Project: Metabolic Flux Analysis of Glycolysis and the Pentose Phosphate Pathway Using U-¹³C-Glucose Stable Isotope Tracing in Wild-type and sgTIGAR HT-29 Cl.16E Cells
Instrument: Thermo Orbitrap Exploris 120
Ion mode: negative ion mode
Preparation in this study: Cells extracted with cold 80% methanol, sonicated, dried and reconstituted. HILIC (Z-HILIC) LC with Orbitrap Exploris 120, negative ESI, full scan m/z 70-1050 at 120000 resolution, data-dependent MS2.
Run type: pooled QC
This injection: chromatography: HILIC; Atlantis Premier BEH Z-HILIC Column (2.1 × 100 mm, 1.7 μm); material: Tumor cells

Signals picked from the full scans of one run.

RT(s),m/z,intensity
321,246.9712,3.1e5
321,566.0360,2.7e5
321,376.1013,2.5e5
321,741.0789,2.4e5
321,309.0398,2.2e5
322,442.0732,1.3e6
322,372.9633,1.0e6
322,203.0866,1.0e6
322,464.0551,1.0e6
322,633.0903,6.9e5
322,184.9709,5.9e5
322,719.0976,5.1e5
322,114.0561,4.7e5
322,655.0713,4.2e5
322,102.9493,3.9e5
322,78.9590,3.7e5
322,192.0231,3.7e5
322,332.0559,3.5e5
322,85.0295,3.3e5
322,697.1155,3.3e5
322,462.0923,3.2e5
322,830.1006,2.7e5
322,181.9763,2.7e5
322,824.1074,2.6e5
322,75.0088,2.1e5
322,634.2098,2.1e5
322,379.1358,2.0e5
322,649.0642,1.9e5
322,98.9392,1.8e5
322,204.0513,1.6e6
322,330.0766,8.3e5
322,114.0196,5.0e5
322,200.0564,4.5e5
322,98.0248,2.7e5
322,228.0364,2.5e5
322,430.0016,2.5e5
322,100.0404,2.3e5
322,174.0772,2.0e5
322,403.5555,1.7e6
322,71.0139,1.4e6
